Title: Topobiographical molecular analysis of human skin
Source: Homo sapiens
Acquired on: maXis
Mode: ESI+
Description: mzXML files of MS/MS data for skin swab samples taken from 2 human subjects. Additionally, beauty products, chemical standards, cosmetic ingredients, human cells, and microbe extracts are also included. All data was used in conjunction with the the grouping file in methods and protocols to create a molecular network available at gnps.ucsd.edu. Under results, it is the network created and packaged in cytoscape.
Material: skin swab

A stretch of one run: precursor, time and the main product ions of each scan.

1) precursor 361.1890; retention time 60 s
High, > 20 % at m/z 163.0749 105.0350.
Mid, 5–20 % at m/z 164.0777 162.9662.
Low, ≤ 5 % at m/z 339.0865 204.0802 289.0387 303.1792 359.3015 106.0356.

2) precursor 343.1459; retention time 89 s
High, > 20 % at m/z 163.0735 105.0332.
Mid, 5–20 % at m/z 106.0330 164.0796 216.0651 251.2397 165.0824 141.0916 301.1400 267.1610.

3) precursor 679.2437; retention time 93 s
High, > 20 % at m/z 365.1373 337.1053.
Mid, 5–20 % at m/z 366.1346 338.1122 350.1821 413.0150 449.2486 429.2383 651.5334 253.0234.

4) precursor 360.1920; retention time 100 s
High, > 20 % at m/z 163.0737 105.0339.
Mid, 5–20 % at m/z 164.0789 97.0502 150.0168 207.1336 295.1929 299.1898 106.0415 259.1101.

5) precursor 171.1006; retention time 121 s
High, > 20 % at m/z 171.0984.
Mid, 5–20 % at m/z 141.0547 132.0032 93.0378 159.0480 158.0290 169.1023 123.0783 105.0337 155.1047.

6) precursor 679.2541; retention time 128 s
High, > 20 % at m/z 365.1339 337.1049 366.1358.
Mid, 5–20 % at m/z 338.1083 364.1533 441.2852 560.5922 225.0358 366.1938 137.0607.

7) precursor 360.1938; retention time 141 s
High, > 20 % at m/z 163.0756 105.0335.
Mid, 5–20 % at m/z 164.0791 343.2080 229.1197 217.9749 124.1040 217.0218 344.1544 186.0882.

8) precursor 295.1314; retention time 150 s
High, > 20 % at m/z 295.1276.
Mid, 5–20 % at m/z 277.1201 139.0482 121.0375 111.0517 198.1250 247.1435 137.1352 139.1122 93.0435.

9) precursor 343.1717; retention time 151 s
High, > 20 % at m/z 163.0759 105.0333 164.0814.
Mid, 5–20 % at m/z 341.2684 250.0799 213.1550 162.9459 121.0287 151.0366 206.0734.

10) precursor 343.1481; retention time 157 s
High, > 20 % at m/z 163.0754 105.0343 164.0802.
Mid, 5–20 % at m/z 106.0387 181.0488 213.0371 211.1077 309.1076 326.1194 325.1828.

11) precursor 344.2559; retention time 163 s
High, > 20 % at m/z 185.1145 163.0743 105.0339 181.0476.
Mid, 5–20 % at m/z 164.0759 182.1075 133.1089 245.1812 342.1875 231.1771.

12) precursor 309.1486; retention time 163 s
High, > 20 % at m/z 309.1447.
Mid, 5–20 % at m/z 291.1310 307.1509 139.0489 121.0372 239.0552 271.2619 182.1035 117.0006 267.1559.

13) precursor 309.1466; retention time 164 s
High, > 20 % at m/z 309.1436 291.1334.
Mid, 5–20 % at m/z 307.1489 292.1352 139.0517 256.1391 267.1123.
Low, ≤ 5 % at m/z 109.0264 138.9715 262.1633.

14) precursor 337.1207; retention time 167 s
High, > 20 % at m/z 335.1490 182.0795 244.0368 270.0092 263.1301 184.1216 322.1493 139.0466 293.1811 300.9192.

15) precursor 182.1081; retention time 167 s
High, > 20 % at m/z 163.1331.
Mid, 5–20 % at m/z 164.1364 107.0691 182.1070 159.9686 121.0966.
Low, ≤ 5 % at m/z 141.9516 120.0508 83.9501 95.9720.

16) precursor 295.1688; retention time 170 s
High, > 20 % at m/z 139.0475 257.2451 182.1009 97.1071 161.0958 140.0543 177.1628 215.1338 245.0705 151.0469.

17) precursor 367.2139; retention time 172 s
High, > 20 % at m/z 365.1353.
Mid, 5–20 % at m/z 365.1927 367.2138.
Low, ≤ 5 % at m/z 172.0708 331.7343 185.1229 116.9706 218.0544 349.3049 159.0782.

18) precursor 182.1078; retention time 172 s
High, > 20 % at m/z 163.1329 182.1056.
Mid, 5–20 % at m/z 164.1354 107.0709.
Low, ≤ 5 % at m/z 154.0740 141.9610 165.1356 180.0780 180.1600 159.9701.

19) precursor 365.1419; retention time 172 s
High, > 20 % at m/z 167.0666 187.0742 199.0805 192.9092 287.1453 122.0327 132.1037 179.0674 272.1404 138.0612.

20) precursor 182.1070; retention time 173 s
High, > 20 % at m/z 163.1327 182.1061.
Mid, 5–20 % at m/z 107.0707 164.1353.
Low, ≤ 5 % at m/z 141.9595 108.0747 154.0780 145.1219 101.0961 163.0274.

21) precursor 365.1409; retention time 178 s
High, > 20 % at m/z 91.0557 263.0782 236.1406 171.1017 137.0559 262.1180 126.0542 201.0839 163.0742 326.2124.

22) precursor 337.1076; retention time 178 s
High, > 20 % at m/z 337.1046.
Mid, 5–20 % at m/z 123.0385 162.0764 158.1039 222.0684 298.1486 249.1135 293.2421 223.0980 335.1534.

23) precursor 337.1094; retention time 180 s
High, > 20 % at m/z 337.1045.
Mid, 5–20 % at m/z 125.0916 133.0859 165.0670 122.9988 130.0661.
Low, ≤ 5 % at m/z 120.0792 179.0015 283.1830 302.1585.

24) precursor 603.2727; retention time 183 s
High, > 20 % at m/z 415.1638 227.0599 245.0705 209.0484 416.1651.
Mid, 5–20 % at m/z 263.0794 417.1627 228.0629 383.2597 601.2134.

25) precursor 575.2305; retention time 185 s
High, > 20 % at m/z 365.1354 366.1408 233.0755.
Mid, 5–20 % at m/z 367.1377 337.1245 456.2041 473.1514 181.0558 125.0627 250.8930.

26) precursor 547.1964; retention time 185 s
High, > 20 % at m/z 337.1033 338.1121.
Mid, 5–20 % at m/z 233.0769 526.9955 181.0491 336.1853 343.0963 317.2109 319.9330 414.0664.

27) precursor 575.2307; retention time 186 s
High, > 20 % at m/z 365.1371 366.1361.
Mid, 5–20 % at m/z 233.0760 367.1475 367.1858 421.1490 541.0302 185.0616 181.0488 367.2333.

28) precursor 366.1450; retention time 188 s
High, > 20 % at m/z 160.1155 207.1223 213.9949 143.0706 256.7218 286.1185 282.1869 309.1744 328.1188 330.1859.

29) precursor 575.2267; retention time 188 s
High, > 20 % at m/z 365.1352 366.1342.
Mid, 5–20 % at m/z 233.0813 183.0170 410.1633 133.0218 248.0853 394.1146 154.9496 159.0731.

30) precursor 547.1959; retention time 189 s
High, > 20 % at m/z 337.1024 233.0800 338.1040.
Mid, 5–20 % at m/z 234.0794 526.9960 225.1014 105.0052 257.0787 113.9622 140.0636.

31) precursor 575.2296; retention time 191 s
High, > 20 % at m/z 365.1356.
Mid, 5–20 % at m/z 366.1414 233.0801 367.1457 337.1164 179.0042 471.7079 319.1404.
Low, ≤ 5 % at m/z 375.2326 401.0726.

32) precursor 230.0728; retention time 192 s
High, > 20 % at m/z 149.0595 211.0960 105.0323 212.0993.
Mid, 5–20 % at m/z 150.0594 186.9604 213.1053 145.1232 171.1407 197.0102.

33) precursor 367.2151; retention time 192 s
High, > 20 % at m/z 365.1339.
Mid, 5–20 % at m/z 365.1804 243.1011.
Low, ≤ 5 % at m/z 342.8644 351.7541 335.1542 153.0618 344.1949 331.1945 118.0028.

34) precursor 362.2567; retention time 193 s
High, > 20 % at m/z 163.0729 105.0320 251.2022 326.2259.
Mid, 5–20 % at m/z 233.1884 327.2321 308.2245 164.0830 252.2018 236.7825.

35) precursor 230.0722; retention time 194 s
High, > 20 % at m/z 149.0596 230.0710 211.0969 105.0327.
Mid, 5–20 % at m/z 212.1014 150.0615 106.0357.
Low, ≤ 5 % at m/z 179.0056 89.9171 134.9435.

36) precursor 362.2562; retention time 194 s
High, > 20 % at m/z 163.0742 105.0334 251.2015 326.2333 308.2080 164.0792.
Mid, 5–20 % at m/z 107.0876 173.0816 232.0717 109.1011.

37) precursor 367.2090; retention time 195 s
High, > 20 % at m/z 365.1357 367.2043.
Mid, 5–20 % at m/z 265.1366 365.1952 243.1025 287.0541 193.0886 314.1796 135.0775 139.0524.

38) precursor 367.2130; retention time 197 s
High, > 20 % at m/z 365.1356 367.2080.
Mid, 5–20 % at m/z 251.1238 309.1674.
Low, ≤ 5 % at m/z 365.1890 208.1021 205.0527 331.1824 105.0398 227.1435.

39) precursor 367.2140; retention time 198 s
High, > 20 % at m/z 365.1352.
Mid, 5–20 % at m/z 251.1261 365.1886 365.2231 339.2254.
Low, ≤ 5 % at m/z 233.1675 349.2062 205.0783 311.0296 333.1696.

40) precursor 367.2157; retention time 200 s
High, > 20 % at m/z 365.1350.
Mid, 5–20 % at m/z 365.1903.
Low, ≤ 5 % at m/z 243.1016 349.1968 347.1599 251.1249 322.2062 212.1286 306.0944 128.0872.

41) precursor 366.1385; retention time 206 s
High, > 20 % at m/z 366.1392.
Mid, 5–20 % at m/z 349.2006 198.0830 165.0773 183.0197 243.0968 295.8187 317.1933 244.1051 213.0970.

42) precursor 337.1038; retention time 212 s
High, > 20 % at m/z 337.1044.
Mid, 5–20 % at m/z 335.1860 222.0747 261.2207.
Low, ≤ 5 % at m/z 275.1731 181.1335 191.0000 110.9763 273.1253 176.0423.

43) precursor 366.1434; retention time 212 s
High, > 20 % at m/z 366.1406.
Mid, 5–20 % at m/z 108.0197 151.9005 316.0858 195.1035 125.0961 267.1740 134.9944 193.1219 281.1837.

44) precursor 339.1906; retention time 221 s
High, > 20 % at m/z 337.1036 337.1978.
Mid, 5–20 % at m/z 311.1873 163.0727 149.1268 321.1156 114.1044 125.0983 141.1114 166.0956.

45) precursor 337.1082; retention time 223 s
High, > 20 % at m/z 337.1034.
Mid, 5–20 % at m/z 335.1810 160.9823 222.0718 271.1507 229.0727.
Low, ≤ 5 % at m/z 185.0374 253.0679 111.0811 238.0541.

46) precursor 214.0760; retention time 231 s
High, > 20 % at m/z 195.0995 105.0339 177.0927 123.0419 196.1040.
Mid, 5–20 % at m/z 178.0915 108.0466 160.9948 135.1169 136.1149.

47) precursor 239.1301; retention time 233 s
High, > 20 % at m/z 163.0757 105.0333.
Mid, 5–20 % at m/z 164.0789 220.0199 104.9379 211.0642 106.0380 163.0372 219.2078 223.1634.

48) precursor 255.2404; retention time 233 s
High, > 20 % at m/z 163.0740 105.0332.
Mid, 5–20 % at m/z 135.1168 125.1028 180.1553 164.0772 196.0647 236.9354 164.1690 95.0858.

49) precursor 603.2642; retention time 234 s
High, > 20 % at m/z 365.1357 261.1068.
Mid, 5–20 % at m/z 366.1331 205.9791 359.2069 369.1523 387.1477 424.2230 443.1708 151.0781.

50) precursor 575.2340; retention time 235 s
High, > 20 % at m/z 337.1039 261.1079 262.1152.
Mid, 5–20 % at m/z 338.1060 555.2961 365.1336 366.1316 218.1187 253.1057 193.1273.

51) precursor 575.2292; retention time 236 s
High, > 20 % at m/z 337.1044 261.1089 338.1081.
Mid, 5–20 % at m/z 365.1385 358.0850 212.2068 407.2247 303.1549 112.9921 340.0744.

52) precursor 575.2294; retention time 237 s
High, > 20 % at m/z 337.1029 338.1075 261.1102.
Mid, 5–20 % at m/z 340.0689 358.0822 262.1121 319.2328 146.9953.
Low, ≤ 5 % at m/z 291.1620 336.1780.

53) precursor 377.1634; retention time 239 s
High, > 20 % at m/z 258.1008.
Mid, 5–20 % at m/z 179.0014 375.1828 259.1039 141.1150 109.0678 207.0592 235.0598 352.0748 209.1100.

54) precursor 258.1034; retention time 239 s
High, > 20 % at m/z 163.0752 239.1279 258.0996 105.0338 164.0777.
Mid, 5–20 % at m/z 240.1294.
Low, ≤ 5 % at m/z 160.9882 117.0901 197.0112 149.1340.

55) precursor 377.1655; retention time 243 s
High, > 20 % at m/z 258.1004.
Mid, 5–20 % at m/z 295.0828 197.0113 197.0795 160.9913 277.0729 334.0450 339.1986 123.1158 234.1371.

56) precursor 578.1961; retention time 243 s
High, > 20 % at m/z 337.1029 340.0697 261.1083 358.0802 295.0863.
Mid, 5–20 % at m/z 262.1115 160.9889 179.0004 197.0155 338.1085.

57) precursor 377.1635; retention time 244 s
High, > 20 % at m/z 258.1004.
Mid, 5–20 % at m/z 295.0811 160.9892 259.1044 191.0603.
Low, ≤ 5 % at m/z 197.0132 278.0764 105.0293 277.0717 149.8950.

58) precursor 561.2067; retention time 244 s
High, > 20 % at m/z 323.0800 341.0880 160.9901 324.0827.
Mid, 5–20 % at m/z 261.1116 117.0005 295.0872 515.1902 518.2992 313.0886.

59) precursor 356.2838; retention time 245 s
High, > 20 % at m/z 209.1150 258.0978 354.2319 224.0911 236.0762 135.0822 163.0781 333.2303 261.1050 123.1176.

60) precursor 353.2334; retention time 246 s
High, > 20 % at m/z 353.2288.
Mid, 5–20 % at m/z 351.2126 147.0845 334.2086 240.0523 189.1277 165.1233 309.2054 311.0613.
Low, ≤ 5 % at m/z 165.0926.
